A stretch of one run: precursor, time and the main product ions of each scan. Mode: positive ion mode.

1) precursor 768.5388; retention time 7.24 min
Very strong, above 50% of base peak	393.3671	583.2405	648.4725	750.5391
Strong, 15-50%	253.0797	254.9329	361.4104	365.1727	409.2792	442.1545	472.3726	489.2731	538.4643	576.8890	586.4534	687.0485	688.6232	691.5469	693.2497	709.4549	741.1575	743.6920	751.7011
Medium, 4-15%	341.1630	383.7025	447.3542	465.3599	469.0244	522.5516	526.4431	615.3102	670.4828	683.6409	705.5424	711.0979	752.5275

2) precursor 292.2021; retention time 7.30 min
Very strong, above 50% of base peak	209.1435
Strong, 15-50%	210.0947	218.2076	274.2084	275.2942
Medium, 4-15%	125.0200	149.1389	170.1553	192.0269	257.1575	260.1927
Weak, below 4%	95.1243	99.0585	126.0487	130.9675	135.0363	154.0965	156.0929	158.9777	164.0106	166.1791	188.1337	190.0989	203.2590	210.8417	217.1844	219.1905	220.2108	222.2635	232.2182	236.2437	245.2000	246.3113	246.9792	251.1685	277.2420

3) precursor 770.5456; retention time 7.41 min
Very strong, above 50% of base peak	372.7485	752.5619	753.6151
Strong, 15-50%	352.2748	363.0673	376.2350	395.4465	410.2651	466.4600	469.4457	568.5289	570.5240	571.3741	586.7048	628.3271	650.3423	663.8270	667.3214	669.3097	672.7206	682.1732	685.3730	709.5983	725.9647	743.9283
Medium, 4-15%	283.8898	385.2937	525.2530	608.8774	614.7283	651.2341	653.4944	686.2550	696.4995	697.1713	735.6302

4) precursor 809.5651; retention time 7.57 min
Very strong, above 50% of base peak	376.2965	433.4191	434.2816	765.4095
Strong, 15-50%	185.1071	225.1124	283.1634	322.2462	389.2480	409.3519	432.2381	435.4706	444.1768	455.0432	474.2462	487.4107	492.5496	505.2548	522.4999	532.8263	559.3959	571.5541	583.3691	645.3380	689.5100	691.0101	697.1965	737.9260	742.1869	746.2753	747.1033	766.3009	771.7775	774.5057	777.5118
Medium, 4-15%	767.2612

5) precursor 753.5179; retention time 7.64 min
Very strong, above 50% of base peak	376.2602	377.2634	378.2663
Weak, below 4%	110.9467	142.8272	155.0145	259.0320	312.9671	437.0265	437.1644	490.6799	521.9158	537.4410	610.9344

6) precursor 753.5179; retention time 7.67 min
Very strong, above 50% of base peak	376.3095	377.2849	378.2745

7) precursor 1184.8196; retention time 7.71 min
Very strong, above 50% of base peak	1167.8403
Strong, 15-50%	486.7367	491.2715	836.8644	1121.0679
Medium, 4-15%	295.2169	665.8792	1126.6761

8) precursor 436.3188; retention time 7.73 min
Very strong, above 50% of base peak	377.2826
Strong, 15-50%	376.2839
Medium, 4-15%	378.2910	391.3188	418.3789	419.3670
Weak, below 4%	99.0803	121.0368	123.0120	209.2655	227.2051	306.2130	316.1939	320.1252	325.0905	349.2707	351.2657	357.1663	358.9742	367.9657	372.7556	390.4634	393.1070	395.1579	400.8136	404.3156	427.6784

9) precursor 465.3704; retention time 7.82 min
Very strong, above 50% of base peak	376.3081	377.3556	378.3360
Strong, 15-50%	402.3981	420.4671	447.4183	448.1805
Medium, 4-15%	141.0670	156.1213	250.1983	277.2256	335.1989	359.3564	380.1196	381.2372	381.9917	387.3253	388.3586	388.9819	391.2490	405.0466	407.4224	417.3239	419.1065	431.3621	433.4106	438.2810	439.2309	449.4268
Weak, below 4%	231.2360	341.2086	396.7496	403.2314	409.2718	411.3601	424.2184

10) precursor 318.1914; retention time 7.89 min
Very strong, above 50% of base peak	113.0595	226.2164
Strong, 15-50%	218.9949	236.7321

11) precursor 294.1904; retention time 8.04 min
Very strong, above 50% of base peak	209.1411	210.0981
Strong, 15-50%	211.1136	275.2530	276.2467
Medium, 4-15%	126.1037	219.1951
Weak, below 4%	139.1786	192.2086	193.1088	220.1890	221.1167	223.2158	226.2869	236.1024	237.2217	252.2376	257.9980

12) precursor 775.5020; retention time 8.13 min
Very strong, above 50% of base peak	398.2416	399.2453	400.2480

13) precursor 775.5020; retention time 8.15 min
Very strong, above 50% of base peak	398.2738	399.2863	400.2770

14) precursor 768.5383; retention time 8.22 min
Very strong, above 50% of base peak	393.3539	750.7165
Strong, 15-50%	376.3478	508.0143	601.1830	683.1983	751.5719
Medium, 4-15%	344.3194	485.1800	499.2057	525.4797	526.5140	582.2994	599.4446	627.6013	640.7059	650.3478	653.8583	666.2354	680.5474	690.6080	706.2589	725.1580	731.2779	748.5272	749.2754
Weak, below 4%	375.3258	556.1179

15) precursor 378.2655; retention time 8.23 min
Very strong, above 50% of base peak	294.2404	359.3129
Strong, 15-50%	293.2696	295.2013	303.2509	304.2913	360.3880
Medium, 4-15%	209.1796	210.1685	302.2455

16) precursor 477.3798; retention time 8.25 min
Very strong, above 50% of base peak	102.0759
Strong, 15-50%	376.3512
Medium, 4-15%	377.3434
Weak, below 4%	365.4373	378.4391	419.3762	421.4431	442.3828	460.4436	469.1614

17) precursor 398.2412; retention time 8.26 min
Very strong, above 50% of base peak	380.2694
Strong, 15-50%	381.3781
Medium, 4-15%	88.1208	119.1440	136.9666	179.1724	203.1665	227.1643	255.2712	257.2100	262.2224	272.2010	284.3543	296.2463	297.1974	313.2794	335.2961	337.3843	340.3379	342.2813	352.2899	353.3538	354.1330	355.3181	363.2757	366.2478
Weak, below 4%	129.9776	221.0878	237.2802	274.2000	282.2777	293.2128	322.3919	356.0510	362.2778	390.4703

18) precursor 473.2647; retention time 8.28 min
Very strong, above 50% of base peak	413.0929	455.2716	456.1516
Strong, 15-50%	102.0440	303.1955	325.2089	371.4053	372.2845	374.3429	389.2688	411.2645	425.4561	428.3961
Medium, 4-15%	124.1395	172.1694	184.1347	185.0935	265.1932	302.3009	316.2637	330.8889	332.3634	350.8320	351.9991	353.1267	373.3370	383.2987	387.2823	396.3186	397.4210	399.2722	415.3787	417.3981	427.2922	437.1449	441.4590

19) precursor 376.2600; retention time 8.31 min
Very strong, above 50% of base peak	293.1726	358.2858
Strong, 15-50%	302.2166
Medium, 4-15%	209.2122	292.3176	359.3273
Weak, below 4%	185.0911	275.1941	303.2855

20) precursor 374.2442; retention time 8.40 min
Very strong, above 50% of base peak	374.2438
Weak, below 4%	160.0974

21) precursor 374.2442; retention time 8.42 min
Very strong, above 50% of base peak	311.2550	356.3363	357.2644
Strong, 15-50%	160.1144	293.2863	329.2401
Medium, 4-15%	95.0536	109.0156	113.1428	120.9874	123.1254	163.1192	165.1187	169.0981	175.0897	183.1950	241.2546	253.2546	256.2178	257.2938	259.2438	271.1828	275.1482	289.1630	290.2661	291.2046	295.2221	314.2399	318.3320	321.1773	330.3083	338.6513	339.2744	341.2191	355.3958	358.3764

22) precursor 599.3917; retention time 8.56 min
Very strong, above 50% of base peak	216.0504	298.1741	385.2900	416.2475	467.4131
Strong, 15-50%	302.1753
Medium, 4-15%	166.0409	299.2432	383.3210	406.3431	410.3420	538.3277	539.3867	581.2902
Weak, below 4%	158.9667	184.0818	202.0605	221.1128	239.0586	242.1645	284.2208	329.2142	345.1916	365.3047	374.2286	386.2772	393.1435	411.4337	417.2641	468.4101	511.4728	522.3470	541.5043	555.3985	564.4969	582.3575

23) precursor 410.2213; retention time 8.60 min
Very strong, above 50% of base peak	327.1749	392.3330	393.2997
Strong, 15-50%	309.2301	326.1911	336.2174	337.2669	365.2604	391.3376
Medium, 4-15%	243.1498	307.2382	308.2358	328.2620	344.3380	349.4054	350.2683	354.2198	364.4007	374.3586	375.3083	377.4379	378.3883
Weak, below 4%	195.0111	200.1638	239.2563	242.1143	289.3429	351.4023	352.2657	394.2345

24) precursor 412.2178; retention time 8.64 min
Very strong, above 50% of base peak	394.3056	395.2475
Strong, 15-50%	328.2532	329.2524	337.3211	338.2943	349.3442	351.3763	393.4134	403.3203	404.0396
Medium, 4-15%	137.0954	138.0114	139.0859	154.1800	169.1449	212.2463	237.9917	279.2264	291.3199	293.2603	296.3699	311.1963	319.2199	322.3300	327.2357	335.2079	336.2806	341.0429	352.3921	354.3267	355.2277	367.0259	370.4268	375.2696	379.4111

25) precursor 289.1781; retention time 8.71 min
Very strong, above 50% of base peak	271.2600
Strong, 15-50%	106.0176	149.0668	227.2152
Medium, 4-15%	107.1334	205.1122	215.0750	217.1266	228.2343	229.1374	231.1381	233.1432	243.1995	257.1834	261.2979
Weak, below 4%	88.0720	123.1120	137.0494	147.1063	151.1983	163.0483	167.0668	169.1652	175.1526	177.1639	185.2281	191.1006	193.2464	203.0865	239.2067	246.2677	260.0706	262.1486	270.1996	272.2236	275.2552

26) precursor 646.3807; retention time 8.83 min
Very strong, above 50% of base peak	601.4055
Strong, 15-50%	401.2413	529.2556
Medium, 4-15%	201.0414	583.3564	600.7902
Weak, below 4%	329.1760	383.3163	511.1592

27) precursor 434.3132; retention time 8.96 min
Very strong, above 50% of base peak	389.2484	416.3426
Strong, 15-50%	334.6776	376.3693	388.2258	417.3835
Medium, 4-15%	123.1412	284.6850	321.1126	323.1813	333.3382	371.3146	384.9204	390.3717	392.4042	425.4100
Weak, below 4%	184.1684	209.0075	219.1889	225.2008	227.2699	267.3260	295.1098	296.2649	299.2702	314.3538	319.3317	325.0318	350.3793	375.4000	399.2856	402.3684	403.2561	406.9804	411.4159	426.0687

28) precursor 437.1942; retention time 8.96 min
Very strong, above 50% of base peak	437.1913
Strong, 15-50%	210.1857	227.2123
Medium, 4-15%	140.1077	336.1939	379.2390	392.2821
Weak, below 4%	98.9843	128.9533	132.9715	208.8923	210.9102	261.8215	307.1840	316.1817	352.9783	399.0114

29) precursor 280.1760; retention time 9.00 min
Very strong, above 50% of base peak	149.0599
Strong, 15-50%	98.8896	134.8891	146.8607	168.1827	202.1221	233.1556	234.1060	276.8857

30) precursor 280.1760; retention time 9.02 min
Very strong, above 50% of base peak	144.9929	263.1132
Strong, 15-50%	89.0567	150.9518	207.0099	262.2058
Medium, 4-15%	206.1139	232.1657
Weak, below 4%	119.0399	149.0081	150.1104	205.1471	234.1145	244.2758

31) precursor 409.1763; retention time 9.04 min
Very strong, above 50% of base peak	391.3487	392.2962
Strong, 15-50%	390.3997	394.3259
Medium, 4-15%	308.3055	327.2373	335.1902	336.2402	349.1764	351.3288	363.3075	364.3029	367.3257	373.3166	393.3969
Weak, below 4%	123.0305	138.0964	179.1590	195.0389	205.1596	209.1282	221.1287	240.9886	255.1568	265.1661	291.2715	292.9904	297.2839	306.2228	307.2923	319.1796	321.2893	324.4030	345.3136	350.3360	378.2875

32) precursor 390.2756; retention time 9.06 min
Very strong, above 50% of base peak	334.2336	372.2737
Strong, 15-50%	293.2456	307.3778	316.2843	333.1809	373.3110
Medium, 4-15%	123.1044	201.1195	224.2690	264.1854	292.2417	302.2703	304.2715	306.2930	308.2999	327.3147	330.3169	331.3398	332.2874	335.0898	343.2382	344.3671	360.4305	374.4594	375.4269
Weak, below 4%	95.1208	108.9325	182.1407	227.2397	243.2166	251.2622	267.3122	289.3049	337.6886	355.3089

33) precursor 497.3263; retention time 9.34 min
Very strong, above 50% of base peak	128.9541	225.1646	352.7816	410.2231	418.1641	441.2156
Strong, 15-50%	182.8544	192.9630	212.2573	365.2910	366.8181

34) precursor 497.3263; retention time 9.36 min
Very strong, above 50% of base peak	410.3348	439.2308	479.5790	480.4495
Strong, 15-50%	311.2655	365.3251	437.4305	441.2742	451.4353
Medium, 4-15%	135.0058	164.9792	211.1420	227.0755	236.2523	245.1793	263.0274	269.1720	277.9814	279.1915	294.9321	297.3611	306.9380	309.2638	323.3660	367.2120	375.2111	379.1741	423.6850	431.8841	434.8787	442.3069	444.0753	452.3372	461.3725	467.4521	488.4280

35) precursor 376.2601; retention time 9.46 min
Very strong, above 50% of base peak	293.2016	302.2075	358.3260
Strong, 15-50%	331.3441	359.3915
Medium, 4-15%	125.0198	209.2095	257.1652	261.2492	270.3040	271.3088	277.2769	292.3159	294.2747	306.2718	313.3896	319.9507	327.1430	330.2543
Weak, below 4%	97.1271	141.0225	164.1734	182.2367	188.0183	197.0793	218.0859	236.2057	254.2782	255.2569	280.2680	283.3296	303.2857	315.2049	341.1926	348.3496	361.2293

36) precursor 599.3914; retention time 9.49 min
Very strong, above 50% of base peak	184.0928	216.0748	298.1944	499.3666
Strong, 15-50%	302.2016	385.2744	467.3894
Medium, 4-15%	159.0824	311.0905	459.3446
Weak, below 4%	166.0882	202.1038	242.1903	312.2354	327.2846	367.3329	410.3294	416.3387	424.4971	460.3533	543.3884	554.5410	564.5068	572.8101	581.5162	590.9333

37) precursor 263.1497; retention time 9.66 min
Very strong, above 50% of base peak	132.0866	141.0617	245.1589
Strong, 15-50%	149.1092	207.1490	217.2141
Medium, 4-15%	105.0104	123.0468	135.1464	137.1832	146.1663	151.1481	165.0961	189.2300	203.1732	205.1160	219.1118	221.2401	229.1776	233.2484	235.2144
Weak, below 4%	95.1182	97.0263	101.0691	113.0253	125.1007	139.0456	161.1502	163.1664	167.2172	177.1454	181.2108	191.0930	213.1283	227.2443	246.0596

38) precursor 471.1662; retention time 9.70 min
Very strong, above 50% of base peak	192.9962	385.0981	403.1085
Strong, 15-50%	453.2492
Medium, 4-15%	199.1298	261.0453	386.1248	402.3975	404.0843	411.3855	413.4360	427.1956	435.2580	454.4306
Weak, below 4%	122.9452	164.9473	217.0562	225.2788	239.0222	295.2481	313.1259	321.2783	349.3353	371.1755	379.2671	387.4250	395.1692	397.3338	401.3944	408.7096	410.0877	425.3552	426.4974	428.3898	452.1396	462.1217

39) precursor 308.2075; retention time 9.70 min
Very strong, above 50% of base peak	207.1131	224.1398
Medium, 4-15%	102.0907	291.1706
Weak, below 4%	117.8752	162.0511	165.0880	171.7924	194.7950

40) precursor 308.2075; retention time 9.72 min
Very strong, above 50% of base peak	207.1479	290.1912
Strong, 15-50%	224.2271	291.2498
Medium, 4-15%	102.9243	107.0412	109.0452	121.0411	137.0032	166.0750	168.0638	182.1794	202.1906	208.7798	214.1360	220.2792	225.1815	226.1890	227.1891	233.2457	236.2595	248.2045	252.2695	262.2306	263.1181	266.1559	276.2342	299.2177
Weak, below 4%	113.0832	128.9710	138.0934	148.1331	215.0269	235.0170	249.2679	267.2392

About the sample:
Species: Homo sapiens
Mass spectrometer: LTQ Orbitrap Velos
Treatment: icMERS-CoV infection
Material: primary lung fibroblasts
Time: 48 h
Method: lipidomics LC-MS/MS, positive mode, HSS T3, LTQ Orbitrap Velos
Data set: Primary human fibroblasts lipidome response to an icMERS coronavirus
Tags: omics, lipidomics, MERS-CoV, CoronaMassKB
